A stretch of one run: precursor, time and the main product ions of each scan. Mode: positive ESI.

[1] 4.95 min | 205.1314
{"mz_array": [156.9722, 174.9811, 120.9501, 139.0775, 104.9624, 162.0556, 144.9386, 174.0745, 138.9907, 129.0704, 147.0607], "intensity_array": [1000, 779, 631, 558, 537, 474, 453, 411, 189, 126, 95]}

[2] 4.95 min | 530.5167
{"mz_array": [437.1895, 438.1913, 152.0787, 454.9847, 424.4716, 313.1814, 499.5008, 453.9077, 469.1660, 451.4928, 339.2239, 369.2433, 414.3496, 426.9009, 443.2250, 507.5006, 283.2035, 296.2880], "intensity_array": [1000, 448, 406, 345, 315, 309, 309, 303, 303, 285, 279, 267, 267, 267, 267, 267, 260, 260]}

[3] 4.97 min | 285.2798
{"mz_array": [160.9081, 227.2221, 107.0820, 136.0773, 198.9333, 191.0680, 102.0586, 102.0928, 156.9738, 205.9227, 262.9634, 106.0872, 112.9921, 237.1072, 107.0490, 234.9042, 234.9469, 244.9377], "intensity_array": [1000, 867, 833, 833, 833, 817, 800, 800, 800, 800, 783, 750, 750, 733, 650, 650, 650, 617]}

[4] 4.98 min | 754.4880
{"mz_array": [340.2842, 184.0726, 437.1809, 490.7466, 359.3880, 627.7678, 439.2015, 650.7637, 595.7498, 614.6904, 224.9761, 431.4538, 437.2363, 361.2645, 618.4785, 199.1494, 341.2888, 438.1909], "intensity_array": [1000, 281, 231, 177, 173, 166, 162, 155, 152, 152, 144, 141, 141, 130, 130, 126, 123, 123]}

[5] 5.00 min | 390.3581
{"mz_array": [328.3188, 284.2927, 269.1389, 132.1026, 336.9126, 341.9879, 149.0194, 193.1301, 390.3538, 248.9510, 272.9125, 287.1501, 303.8296, 100.1130, 257.0751, 316.9164, 321.8929, 146.8870], "intensity_array": [1000, 361, 296, 241, 241, 224, 221, 197, 190, 187, 187, 187, 187, 180, 180, 177, 177, 173]}

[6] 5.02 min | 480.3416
{"mz_array": [300.2839, 282.2811, 319.2968, 186.1107, 281.2654, 353.2123, 331.2197, 295.2481, 203.1437, 367.8610, 364.8611, 224.1051, 330.3985, 206.0769, 378.0667, 196.1101, 360.3050, 189.1648], "intensity_array": [1000, 664, 561, 552, 509, 491, 483, 474, 457, 448, 440, 431, 431, 422, 422, 414, 414, 405]}

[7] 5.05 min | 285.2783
{"mz_array": [270.2967, 222.0235, 198.9280, 224.8956, 220.1810, 149.9595, 106.0845, 140.9910, 183.0706, 217.0110, 142.0533, 200.2399, 109.0960, 225.1403, 225.2149, 270.2738, 270.7285, 201.2431], "intensity_array": [1000, 968, 887, 855, 839, 823, 807, 807, 807, 807, 791, 709, 677, 677, 677, 677, 645, 613]}

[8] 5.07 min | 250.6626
{"mz_array": [234.9501, 216.9382, 141.0446, 214.9152, 133.9834, 236.9634, 169.9556, 199.9220, 184.9728, 115.1568, 142.9365, 196.0588, 186.0428, 133.0412, 193.0416, 219.9007, 230.1055, 234.8921], "intensity_array": [1000, 575, 438, 418, 411, 370, 356, 356, 343, 336, 329, 329, 322, 301, 301, 301, 288, 281]}

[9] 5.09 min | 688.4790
{"mz_array": [274.2723, 296.2596, 275.2747, 274.3173, 340.2848, 404.2977, 574.8002, 593.1071, 82.9129, 297.2600, 349.2313, 351.1966, 542.8268, 333.1627, 512.9164, 549.7209, 257.1453, 458.8151], "intensity_array": [1000, 221, 161, 110, 79, 74, 72, 71, 69, 67, 67, 67, 65, 64, 64, 62, 60, 60]}

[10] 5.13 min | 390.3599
{"mz_array": [328.3174, 284.2898, 390.3553, 322.2106, 150.0326, 140.9626, 272.9421, 262.9216, 276.9193, 176.0139, 117.0642, 318.1357, 133.1058, 314.8803, 135.9614, 246.0098, 285.2923, 354.8939], "intensity_array": [1000, 328, 259, 190, 181, 167, 164, 152, 149, 147, 144, 141, 138, 138, 135, 135, 135, 135]}

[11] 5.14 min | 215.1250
{"mz_array": [156.9627, 199.1186, 124.9750, 155.9166, 194.0987, 200.0008, 138.9500, 140.9556, 176.9890, 183.0626, 149.0257, 198.0059, 116.9330, 112.9203], "intensity_array": [1000, 546, 509, 481, 417, 417, 389, 389, 370, 352, 306, 287, 269, 120]}

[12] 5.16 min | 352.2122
{"mz_array": [136.0753, 254.9145, 154.9472, 268.9481, 204.9308, 207.9973, 327.9305, 177.0076, 226.9046, 249.9344, 238.2451, 267.0693, 149.1253, 200.0065, 178.0623, 292.8370, 321.9002, 108.0516], "intensity_array": [1000, 511, 415, 407, 378, 355, 355, 341, 341, 341, 333, 326, 311, 311, 304, 304, 304, 281]}

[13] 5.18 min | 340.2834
{"mz_array": [340.2791, 297.9166, 289.9003, 251.1149, 172.9193, 332.2813, 127.0694, 151.0063, 309.9026, 234.8953, 306.7908, 331.2199, 148.0126, 163.0700, 238.1254, 199.0317, 240.2417, 85.0840], "intensity_array": [1000, 173, 164, 161, 153, 145, 136, 136, 133, 130, 130, 130, 127, 127, 127, 119, 119, 113]}

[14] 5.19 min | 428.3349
{"mz_array": [428.3331, 292.9221, 350.9546, 125.9866, 177.1108, 229.1753, 386.8732, 257.1582, 115.0566, 133.0780, 390.9446, 402.9114, 143.0865, 382.2473, 372.8410, 410.2868, 167.0203, 325.0374], "intensity_array": [1000, 91, 76, 75, 72, 69, 69, 68, 66, 66, 66, 65, 63, 63, 61, 61, 59, 59]}

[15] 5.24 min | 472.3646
{"mz_array": [472.3586, 262.9088, 258.2406, 214.9154, 394.8081, 121.1055, 238.0885, 200.1978, 253.1045, 143.0413, 410.3069, 256.2637, 221.9347, 342.2382, 269.0035, 306.8534, 362.8467, 409.1877], "intensity_array": [1000, 151, 148, 128, 128, 125, 123, 120, 120, 118, 118, 115, 113, 113, 110, 110, 110, 110]}

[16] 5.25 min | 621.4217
{"mz_array": [621.4146, 480.7785, 593.0443, 472.2816, 526.5648, 132.0840, 437.2048, 323.1217, 615.7810, 459.9620, 192.0564, 143.0793, 271.1313, 359.2449, 438.1826, 119.0871, 204.0547, 388.8826], "intensity_array": [1000, 82, 72, 63, 63, 61, 59, 58, 58, 57, 56, 54, 54, 54, 53, 52, 51, 49]}

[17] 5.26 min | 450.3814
{"mz_array": [388.3398, 300.2868, 338.8444, 238.2542, 344.3261, 202.1330, 409.2036, 342.9154, 215.1749, 377.8540, 256.2531, 152.0517, 338.8796, 361.2646, 213.9745, 301.2944, 137.9399, 151.0380], "intensity_array": [1000, 812, 381, 375, 356, 350, 350, 325, 306, 306, 300, 288, 288, 281, 275, 275, 269, 269]}

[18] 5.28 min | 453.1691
{"mz_array": [450.3761, 300.2872, 301.2934, 388.3364, 285.1986, 315.8552, 224.1327, 181.2292, 324.2453, 137.0443, 320.8661, 389.3573, 139.9585, 215.1836, 300.0970, 212.2382, 341.2380, 184.0759], "intensity_array": [1000, 715, 622, 285, 224, 224, 219, 215, 215, 199, 199, 199, 195, 195, 195, 191, 183, 179]}

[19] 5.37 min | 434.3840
{"mz_array": [119.0877, 372.3484, 328.3152, 258.7298, 398.8930, 147.1113, 266.2871, 342.1939, 263.9547, 135.0835, 300.2451, 305.1277, 109.1023, 137.0955, 207.0741, 153.9633, 199.0232, 429.8690], "intensity_array": [1000, 669, 522, 504, 504, 461, 461, 452, 435, 426, 417, 409, 400, 400, 400, 391, 391, 391]}

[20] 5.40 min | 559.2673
{"mz_array": [499.1631, 559.2604, 541.2944, 413.1683, 253.1931, 231.0186, 437.1867, 274.8810, 245.1839, 540.8456, 184.0678, 477.3047, 391.9402, 261.0416, 329.7338, 455.2097, 142.9387, 336.8981], "intensity_array": [1000, 986, 857, 714, 700, 671, 671, 657, 643, 643, 628, 628, 614, 600, 600, 600, 586, 586]}

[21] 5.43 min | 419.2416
{"mz_array": [419.2397, 119.0862, 336.8795, 305.0510, 244.2254, 301.9084, 350.8648, 270.8757, 320.8979, 306.1776, 141.0759, 339.6707, 265.0511, 273.1292, 308.9507, 308.2169, 329.6725, 149.0280], "intensity_array": [1000, 255, 219, 190, 177, 177, 174, 171, 171, 168, 165, 165, 152, 142, 142, 139, 139, 135]}

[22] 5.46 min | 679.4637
{"mz_array": [679.4589, 437.1925, 498.9808, 576.5039, 268.9283, 552.8634, 307.9972, 217.0784, 439.4727, 635.3957, 587.1593, 199.1101, 395.2704, 540.1934, 538.2720, 666.6958, 518.7800, 557.7617], "intensity_array": [1000, 336, 185, 143, 138, 130, 122, 119, 119, 116, 114, 111, 106, 106, 103, 103, 101, 101]}

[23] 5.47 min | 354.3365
{"mz_array": [354.3387, 106.0943, 102.0908, 178.0861, 233.1881, 240.9157, 155.1056, 224.8926, 230.9353, 185.1297, 145.1134, 171.0958, 184.9404, 136.0614, 244.9378, 124.9995, 216.0247, 216.8967], "intensity_array": [1000, 570, 562, 456, 456, 447, 430, 430, 430, 421, 412, 404, 404, 395, 395, 386, 386, 386]}

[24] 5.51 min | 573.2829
{"mz_array": [573.2806, 142.9379, 429.8485, 420.3470, 211.1473, 506.7774, 388.0437, 107.9627, 263.1507, 537.1330, 330.8796, 292.8880, 386.2982, 436.7709, 422.4211, 131.0824, 142.9009, 385.2708], "intensity_array": [1000, 750, 396, 390, 372, 342, 329, 323, 323, 323, 293, 287, 274, 274, 268, 262, 262, 262]}

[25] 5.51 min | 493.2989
{"mz_array": [184.0741, 491.2480, 437.1957, 161.1364, 185.0823, 94.0678, 474.8527, 123.1178, 151.1163, 124.9995, 337.2194, 475.3166, 155.0833, 173.1299, 141.0456, 359.7315, 248.2110, 322.3928], "intensity_array": [1000, 550, 431, 404, 358, 326, 280, 271, 261, 252, 234, 234, 229, 229, 225, 225, 216, 216]}

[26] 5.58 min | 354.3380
{"mz_array": [354.3345, 114.1516, 308.1716, 184.9484, 344.9071, 169.0467, 266.1662, 123.0811, 168.0964, 210.8871, 119.0827, 184.0839, 168.0293, 243.8681, 312.9068, 107.0902, 192.8896, 336.3282], "intensity_array": [1000, 277, 277, 240, 240, 235, 235, 230, 230, 230, 221, 217, 212, 207, 203, 198, 198, 198]}

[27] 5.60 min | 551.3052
{"mz_array": [549.1959, 453.3332, 454.3404, 417.3117, 471.3364, 437.1870, 328.9575, 379.2973, 435.3215, 107.0820, 347.2529, 159.1154, 325.3241, 367.4109, 249.0576, 217.9936, 335.2752, 135.1231], "intensity_array": [1000, 711, 564, 375, 332, 323, 250, 250, 250, 241, 237, 233, 233, 233, 224, 220, 220, 211]}

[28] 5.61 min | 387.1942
{"mz_array": [328.3193, 284.2926, 132.1015, 95.0813, 133.1008, 188.9569, 328.1751, 146.1149, 160.0539, 236.0610, 184.0623, 189.0663, 368.2272, 295.9250, 159.0791, 206.0255, 256.2635, 283.0929], "intensity_array": [1000, 348, 165, 93, 90, 90, 90, 88, 85, 83, 78, 78, 78, 77, 74, 72, 72, 72]}

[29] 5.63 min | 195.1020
{"mz_array": [156.9613, 174.9722, 121.0271, 125.1107, 98.9720, 162.0328, 152.9531, 161.9113, 97.9949, 135.9985, 138.9514, 156.9864, 121.0464, 122.0265, 179.0961, 131.0050, 165.0213, 134.9403], "intensity_array": [1000, 750, 693, 484, 460, 411, 371, 363, 347, 347, 347, 331, 323, 323, 323, 314, 290, 282]}

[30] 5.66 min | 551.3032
{"mz_array": [453.3361, 437.1906, 119.0893, 338.1147, 184.0752, 471.3354, 281.8127, 425.2791, 292.8947, 279.1214, 133.0848, 315.1520, 437.2281, 432.2144, 255.8902, 339.9642, 104.1042, 216.8293], "intensity_array": [1000, 649, 553, 526, 500, 500, 491, 482, 456, 447, 430, 430, 430, 421, 412, 412, 404, 404]}

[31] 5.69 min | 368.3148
{"mz_array": [368.3115, 268.2612, 140.1868, 211.0258, 305.9725, 201.0824, 350.7644, 211.1992, 192.8786, 301.2833, 258.1446, 323.3183, 366.6603, 355.9196, 304.8810, 120.0092, 185.0080, 329.3365], "intensity_array": [1000, 212, 60, 52, 52, 50, 49, 46, 45, 43, 41, 39, 39, 38, 38, 37, 37, 37]}

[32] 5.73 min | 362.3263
{"mz_array": [270.2771, 362.3269, 271.2796, 314.3054, 132.1010, 166.1037, 360.3694, 315.3074, 238.2613, 268.9839, 168.0707, 271.3036, 319.8837, 116.1067, 261.8586, 177.1082, 229.0007, 240.0598], "intensity_array": [1000, 438, 368, 285, 216, 172, 160, 156, 125, 125, 121, 112, 112, 110, 106, 102, 102, 102]}

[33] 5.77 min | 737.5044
{"mz_array": [737.5051, 571.9619, 378.2523, 137.0932, 159.1218, 401.9775, 225.0367, 359.2645, 361.2809, 460.2265, 410.1618, 569.7900, 407.2426, 477.1627, 135.0007, 654.7785, 182.0039, 182.0736], "intensity_array": [1000, 165, 140, 132, 132, 132, 130, 127, 127, 127, 125, 122, 115, 115, 112, 112, 109, 109]}

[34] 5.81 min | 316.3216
{"mz_array": [316.3200, 106.0878, 298.3085, 119.0871, 246.9248, 199.1551, 105.0704, 129.0658, 130.0801, 256.2598, 157.1035, 234.1429, 194.1154, 296.3017, 314.3454, 147.1136, 88.0774, 230.9249], "intensity_array": [1000, 443, 399, 178, 152, 139, 134, 128, 126, 121, 119, 119, 115, 112, 110, 108, 106, 106]}

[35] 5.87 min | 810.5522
{"mz_array": [396.3438, 397.3459, 437.1896, 184.0736, 591.7418, 465.4338, 104.0941, 728.0768, 438.2059, 238.0853, 172.2163, 169.0958, 775.4611, 396.3981, 397.2896, 485.2588, 678.7567, 756.9902], "intensity_array": [1000, 447, 388, 291, 133, 119, 115, 110, 108, 106, 103, 99, 96, 94, 94, 89, 89, 89]}

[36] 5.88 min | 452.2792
{"mz_array": [311.2563, 121.0981, 104.1089, 124.9973, 280.2588, 312.2671, 153.1279, 177.1682, 284.2020, 129.0727, 163.1463, 107.0821, 261.1495, 311.3044, 111.1163, 165.0137, 201.0684, 219.2066], "intensity_array": [1000, 453, 374, 280, 232, 225, 208, 204, 204, 201, 194, 180, 180, 180, 177, 177, 177, 177]}

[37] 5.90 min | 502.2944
{"mz_array": [256.2641, 361.2717, 437.1873, 228.2335, 229.2294, 107.0854, 155.0659, 128.1050, 291.9152, 276.1388, 298.2186, 105.0664, 165.1491, 285.3087, 181.0392, 232.1991, 199.0549, 109.1002], "intensity_array": [1000, 612, 546, 443, 426, 361, 333, 323, 323, 312, 312, 306, 306, 306, 301, 295, 290, 284]}

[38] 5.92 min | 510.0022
{"mz_array": [184.0710, 491.3198, 351.0812, 304.2250, 507.7091, 371.1299, 504.2150, 448.8159, 360.2258, 469.8857, 369.3350, 273.2208, 354.8927, 427.3531, 448.1630, 446.1820, 460.9991, 207.0947], "intensity_array": [1000, 699, 528, 463, 455, 439, 439, 423, 406, 398, 390, 382, 382, 382, 382, 374, 374, 366]}

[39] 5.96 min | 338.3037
{"mz_array": [338.3003, 288.1484, 246.2032, 303.8884, 271.0591, 294.9131, 299.1741, 228.1314, 283.1524, 307.2017, 312.9032, 336.2278, 104.1103, 177.1344, 234.8889, 266.1305, 289.9033, 240.0935], "intensity_array": [1000, 514, 487, 478, 423, 423, 423, 414, 414, 406, 406, 406, 396, 396, 396, 387, 387, 378]}

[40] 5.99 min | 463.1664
{"mz_array": [351.0382, 356.3465, 400.3691, 407.1031, 70.9595, 311.1885, 147.1160, 233.1585, 237.1592, 175.0139, 352.0438, 201.1753, 321.0403, 302.8871, 157.0660, 159.0865, 257.0653, 461.2762], "intensity_array": [1000, 957, 478, 435, 274, 274, 265, 244, 244, 239, 230, 226, 226, 222, 217, 217, 217, 213]}

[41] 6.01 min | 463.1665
{"mz_array": [407.0964, 325.2731, 460.3784, 349.9750, 409.2920, 292.2584, 229.0396, 379.2935, 331.6686, 432.3549, 450.3043, 199.1437, 138.0332, 393.1378, 461.1954, 262.0020, 355.1293, 361.2078], "intensity_array": [1000, 733, 681, 535, 535, 526, 517, 466, 457, 448, 448, 431, 423, 423, 423, 397, 397, 388]}

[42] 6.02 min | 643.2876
{"mz_array": [643.2815, 463.2198, 265.0079, 361.2674, 464.2251, 203.0527, 283.0188, 385.2652, 481.2332, 145.0991, 493.2439, 98.9819, 159.1168, 435.0268, 185.0459, 384.2564, 107.0861, 176.9899], "intensity_array": [1000, 668, 527, 426, 384, 277, 275, 245, 178, 176, 158, 153, 146, 146, 139, 136, 129, 129]}

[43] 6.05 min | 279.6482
{"mz_array": [240.1000, 184.0742, 228.9765, 149.0360, 192.9602, 131.0005, 190.9719, 147.1186, 181.0339, 202.9454, 135.1186, 217.9438, 161.0974, 166.0684, 233.0668, 252.9842, 104.1053, 154.9372], "intensity_array": [1000, 706, 469, 387, 369, 344, 344, 337, 337, 325, 319, 312, 300, 300, 300, 300, 294, 294]}

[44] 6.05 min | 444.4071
{"mz_array": [382.3664, 444.4054, 442.3813, 383.3661, 380.3481, 338.3381, 256.2691, 441.3698, 209.0888, 251.1338, 180.0958, 401.0052, 144.9339, 144.1018, 324.8760, 135.1117, 137.8885, 162.9456], "intensity_array": [1000, 815, 393, 369, 195, 185, 179, 169, 156, 153, 148, 148, 145, 135, 132, 121, 121, 121]}

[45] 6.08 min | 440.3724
{"mz_array": [440.3699, 438.1985, 382.3648, 336.3243, 380.3546, 394.1839, 184.0711, 422.3557, 424.3673, 268.1234, 324.0878, 322.9252, 338.3348, 351.1371, 128.0848, 149.0986, 300.2797, 252.1561], "intensity_array": [1000, 270, 269, 250, 196, 137, 135, 133, 124, 122, 115, 113, 111, 111, 107, 107, 107, 104]}

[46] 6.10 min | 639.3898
{"mz_array": [331.1856, 332.1885, 553.8277, 484.7947, 104.1245, 313.2835, 339.0370, 331.2342, 363.2483, 370.1573, 117.0492, 119.0828, 462.0118, 446.2660, 407.0459, 420.6528, 457.1935, 104.1076], "intensity_array": [1000, 323, 232, 221, 205, 205, 202, 198, 194, 190, 186, 175, 175, 171, 167, 167, 167, 163]}

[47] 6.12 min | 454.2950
{"mz_array": [313.2690, 282.2811, 142.9365, 168.0773, 155.0609, 313.3186, 405.1659, 179.0615, 310.9186, 281.1453, 421.2444, 127.0738, 207.0717, 257.0751, 281.1687, 266.2733, 282.1667, 318.0824], "intensity_array": [1000, 687, 500, 491, 424, 424, 424, 407, 398, 390, 381, 373, 373, 373, 373, 365, 356, 356]}

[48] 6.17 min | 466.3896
{"mz_array": [466.3847, 464.3651, 184.0720, 124.9972, 352.3195, 290.1236, 243.1264, 162.9404, 181.1061, 395.8440, 354.4020, 450.3463, 91.0560, 259.1426, 278.0624, 279.9960, 133.1077, 173.0395], "intensity_array": [1000, 349, 312, 234, 181, 160, 157, 155, 147, 144, 134, 134, 129, 129, 129, 126, 123, 123]}

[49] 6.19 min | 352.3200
{"mz_array": [102.0888, 338.3411, 95.0212, 106.0861, 172.1146, 113.9923, 154.0497, 308.9264, 184.1217, 222.1569, 310.2998, 336.3255, 330.9048, 109.0649, 119.0849, 184.0691, 100.0752, 314.2030], "intensity_array": [1000, 713, 653, 644, 624, 544, 544, 525, 515, 515, 505, 485, 465, 456, 436, 426, 416, 416]}

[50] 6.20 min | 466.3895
{"mz_array": [466.3841, 104.1055, 464.3639, 353.3158, 184.0723, 105.1092, 428.3075, 316.2016, 410.0288, 168.0861, 323.2325, 181.9716, 266.2896, 257.2282, 332.8724, 404.3177, 313.2694, 352.3203], "intensity_array": [1000, 412, 344, 217, 204, 186, 186, 164, 164, 161, 161, 155, 155, 152, 152, 152, 146, 146]}

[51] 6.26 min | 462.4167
{"mz_array": [462.4134, 356.3513, 400.3766, 419.2552, 176.9905, 417.2366, 145.9973, 357.3551, 401.3809, 146.1146, 132.0999, 120.9632, 460.3949, 353.0365, 409.2759, 337.2749, 442.3626, 418.2429], "intensity_array": [1000, 825, 382, 262, 238, 233, 203, 169, 158, 121, 111, 107, 97, 79, 76, 73, 73, 72]}

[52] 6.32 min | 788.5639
{"mz_array": [184.0722, 729.4806, 788.5567, 186.0782, 730.4841, 377.1276, 443.2334, 398.2617, 479.2272, 124.9884, 526.2180, 555.7438, 104.1091, 331.0388, 534.3293, 518.3091, 593.2672, 418.2495], "intensity_array": [1000, 667, 489, 244, 236, 222, 222, 218, 204, 196, 196, 191, 187, 187, 187, 182, 182, 178]}

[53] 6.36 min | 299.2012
{"mz_array": [183.1122, 184.0723, 104.1039, 162.9430, 186.2193, 223.0413, 112.0344, 125.0064, 167.0871, 105.0725, 136.9351, 140.9225, 229.0036, 262.9249, 230.1307, 117.0731, 124.9773, 145.0440], "intensity_array": [1000, 698, 683, 571, 476, 476, 452, 452, 428, 405, 397, 389, 389, 389, 381, 373, 373, 365]}

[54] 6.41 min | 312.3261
{"mz_array": [312.3250, 165.0559, 192.8894, 179.0480, 258.8957, 288.9353, 295.3468, 154.9426, 133.0846, 159.0513, 160.0336, 89.0101, 125.0949, 294.3190, 229.9583, 170.9265, 234.9558, 179.0161], "intensity_array": [1000, 209, 188, 178, 164, 164, 164, 161, 158, 158, 158, 154, 154, 154, 151, 144, 140, 137]}

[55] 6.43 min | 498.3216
{"mz_array": [155.0107, 173.0189, 98.9847, 422.3549, 186.0125, 200.1974, 109.1000, 161.1375, 297.1577, 191.0293, 445.2701, 140.1654, 195.2112, 104.1075, 313.3101, 239.2372, 409.1829, 228.2358], "intensity_array": [1000, 950, 742, 575, 517, 492, 475, 475, 467, 450, 450, 442, 433, 425, 417, 408, 408, 400]}

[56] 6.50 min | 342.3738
{"mz_array": [342.3708, 230.2430, 286.3091, 174.1806, 296.0754, 215.0959, 287.3149, 141.1420, 203.2144, 308.8911, 289.7068, 299.9071, 99.1223, 136.9301, 324.3632, 204.0659, 254.2762, 326.3795], "intensity_array": [1000, 468, 307, 275, 168, 158, 158, 155, 152, 152, 146, 142, 139, 139, 139, 133, 133, 133]}

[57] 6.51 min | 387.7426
{"mz_array": [256.2630, 342.1899, 184.0730, 341.1794, 331.2339, 232.9359, 360.2027, 197.1362, 386.1727, 346.0344, 113.0512, 284.2909, 329.8850, 321.2079, 354.9257, 358.1672, 115.0362, 254.9999], "intensity_array": [1000, 279, 238, 159, 156, 147, 144, 139, 139, 137, 123, 120, 120, 118, 118, 115, 108, 108]}

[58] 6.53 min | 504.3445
{"mz_array": [200.2005, 502.3752, 104.1070, 228.2304, 146.9870, 443.2462, 176.9918, 195.0007, 445.2680, 371.1601, 201.2046, 201.2288, 209.1172, 165.0415, 460.2003, 197.9749, 247.0025, 377.8033], "intensity_array": [1000, 835, 431, 395, 368, 317, 258, 254, 240, 228, 204, 177, 165, 156, 156, 153, 153, 153]}

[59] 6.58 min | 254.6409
{"mz_array": [234.9517, 124.9927, 236.9479, 244.9159, 151.1088, 191.9432, 152.0712, 180.0368, 202.0762, 180.9614, 204.9334, 252.8353, 131.9925, 245.1432, 97.9988, 149.1276, 152.9481, 155.9463], "intensity_array": [1000, 483, 483, 450, 442, 433, 417, 417, 400, 392, 392, 392, 383, 375, 367, 367, 358, 350]}

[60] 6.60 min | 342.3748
{"mz_array": [342.3744, 252.9144, 286.3026, 212.2414, 156.1750, 219.9272, 175.1862, 240.9603, 128.0667, 129.0477, 324.8937, 254.2954, 268.3024, 312.3344, 136.9300, 258.9888, 296.3289, 311.3852], "intensity_array": [1000, 294, 286, 220, 208, 200, 192, 192, 188, 184, 180, 169, 169, 169, 165, 157, 153, 153]}

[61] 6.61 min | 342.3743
{"mz_array": [342.3708, 230.2459, 152.0418, 160.9333, 204.8766, 228.2276, 163.0826, 293.2930, 230.9308, 313.3362, 188.0749, 238.2572, 260.1874, 284.2755, 174.1812, 265.0965, 316.3218, 333.9437], "intensity_array": [1000, 396, 176, 176, 176, 173, 158, 155, 152, 152, 137, 137, 137, 137, 134, 134, 134, 134]}

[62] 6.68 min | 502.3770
{"mz_array": [200.1991, 502.3711, 236.1498, 201.1993, 500.3891, 381.1044, 323.9084, 486.3062, 149.0960, 154.9989, 353.3017, 154.0125, 342.3223, 183.1001, 200.2310, 155.0683, 294.3121, 329.3723], "intensity_array": [1000, 656, 286, 179, 174, 130, 115, 101, 99, 99, 93, 90, 90, 84, 84, 82, 82, 82]}

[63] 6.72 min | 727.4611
{"mz_array": [727.4582, 184.0737, 583.4996, 420.1836, 185.0745, 146.9834, 329.2750, 368.2996, 502.6705, 416.2462, 409.2597, 271.1049, 489.1308, 375.1369, 581.3419, 147.0726, 120.9610, 498.8073], "intensity_array": [1000, 483, 386, 202, 195, 191, 183, 180, 180, 172, 169, 165, 165, 161, 161, 157, 154, 154]}

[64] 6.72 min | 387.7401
{"mz_array": [341.1821, 385.1815, 356.3162, 324.3676, 342.7384, 270.1593, 154.9990, 219.0755, 275.1578, 126.1249, 184.0714, 250.1794, 312.3335, 162.1416, 311.2658, 301.1382, 356.3484, 111.1183], "intensity_array": [1000, 404, 345, 318, 250, 241, 232, 232, 227, 218, 218, 218, 214, 209, 209, 204, 204, 200]}

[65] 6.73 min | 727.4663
{"mz_array": [727.4572, 184.0730, 584.5120, 583.5072, 520.3754, 312.2069, 163.1181, 625.9548, 592.2157, 681.2718, 669.4302, 497.7682, 549.3754, 196.0709, 446.3412, 141.1609, 183.9947, 393.3112], "intensity_array": [1000, 516, 353, 339, 145, 128, 126, 123, 121, 121, 117, 115, 115, 112, 108, 106, 106, 106]}

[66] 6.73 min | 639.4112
{"mz_array": [639.4085, 266.1628, 364.1735, 155.1079, 184.0757, 244.1134, 327.1849, 547.3494, 457.2993, 325.2255, 531.1932, 637.3809, 346.9304, 104.1123, 150.0105, 441.2002, 339.1539, 380.3399], "intensity_array": [1000, 171, 160, 151, 145, 142, 140, 140, 137, 128, 128, 128, 125, 122, 122, 122, 120, 120]}

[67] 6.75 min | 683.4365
{"mz_array": [683.4295, 352.3208, 459.4285, 184.0718, 615.8840, 358.1334, 572.1707, 149.1737, 335.8909, 183.8572, 478.1866, 480.3420, 578.3340, 652.3627, 185.0921, 211.0950, 291.9659, 526.7880], "intensity_array": [1000, 232, 137, 127, 125, 122, 122, 115, 115, 112, 112, 112, 112, 112, 110, 110, 110, 110]}

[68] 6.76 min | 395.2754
{"mz_array": [386.7671, 395.2812, 386.8961, 329.8634, 377.2971, 182.0896, 247.9789, 370.4210, 267.1768, 317.1216, 294.1791, 145.1037, 239.1236, 252.2726, 329.2388, 76.8888, 258.1156, 284.1546], "intensity_array": [1000, 581, 552, 533, 533, 514, 505, 486, 476, 476, 467, 457, 438, 438, 428, 419, 419, 419]}

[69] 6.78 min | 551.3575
{"mz_array": [551.3519, 184.0730, 509.0930, 181.9976, 256.2624, 469.8423, 433.1741, 452.4551, 390.1935, 231.2089, 324.0553, 179.0641, 511.0942, 400.7660, 479.2443, 280.7419, 496.2386, 249.1110], "intensity_array": [1000, 122, 107, 102, 94, 92, 88, 88, 87, 83, 83, 80, 80, 78, 78, 77, 77, 75]}

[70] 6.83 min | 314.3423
{"mz_array": [164.0162, 294.9220, 149.0622, 109.0693, 247.9792, 136.9326, 125.0017, 296.3311, 304.1349, 118.9179, 186.9148, 114.8689, 248.9291, 228.9766, 174.9390, 241.0963, 311.3890, 256.8808], "intensity_array": [1000, 963, 925, 905, 887, 792, 755, 755, 736, 717, 679, 660, 623, 585, 566, 528, 283, 189]}

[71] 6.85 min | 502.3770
{"mz_array": [200.2002, 502.3714, 201.2054, 273.2609, 500.3978, 461.2297, 261.1476, 155.0189, 184.0759, 312.0877, 474.0078, 107.0882, 124.9395, 500.2034, 295.3336, 357.1745, 67.9841, 141.1493], "intensity_array": [1000, 462, 135, 123, 107, 102, 94, 90, 90, 90, 89, 87, 85, 85, 83, 83, 82, 80]}

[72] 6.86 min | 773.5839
{"mz_array": [184.0731, 714.5032, 715.5185, 186.0809, 403.2666, 591.5225, 592.5768, 590.4268, 152.8719, 185.1352, 277.2007, 341.1865, 196.0850, 754.5627, 160.0389, 342.1792, 705.4363, 619.7655], "intensity_array": [1000, 706, 362, 258, 249, 244, 240, 235, 231, 231, 222, 222, 217, 217, 208, 208, 208, 199]}

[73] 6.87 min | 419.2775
{"mz_array": [419.2770, 232.1354, 199.0511, 244.1695, 110.9821, 166.0654, 202.0594, 155.0733, 297.9884, 378.8017, 262.1771, 204.0689, 241.1363, 326.1781, 338.9124, 113.0534, 171.0646, 184.0766], "intensity_array": [1000, 158, 134, 132, 129, 129, 129, 127, 127, 127, 124, 122, 122, 120, 120, 117, 117, 117]}

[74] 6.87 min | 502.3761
{"mz_array": [200.2001, 502.3738, 201.2018, 133.0992, 173.9958, 341.1804, 300.1692, 149.1374, 481.1709, 291.2698, 478.3696, 446.8291, 263.1538, 440.3904, 222.0264, 323.1824, 323.8585, 361.2641], "intensity_array": [1000, 399, 189, 102, 98, 95, 89, 88, 86, 82, 82, 81, 79, 79, 77, 77, 77, 77]}

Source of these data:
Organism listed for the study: Bryozoan and Tunicates
Acquired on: maXis
Study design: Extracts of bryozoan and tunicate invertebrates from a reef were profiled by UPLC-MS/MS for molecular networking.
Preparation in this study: Invertebrate extracts analysed by UPLC-MS/MS on a maXis instrument.
Sample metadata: material: invertebrate extract (bryozoan or tunicate); method: UPLC-MS/MS, maXis
Data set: Moorea Reef Invertebrate Interactions UPLC MS/MS
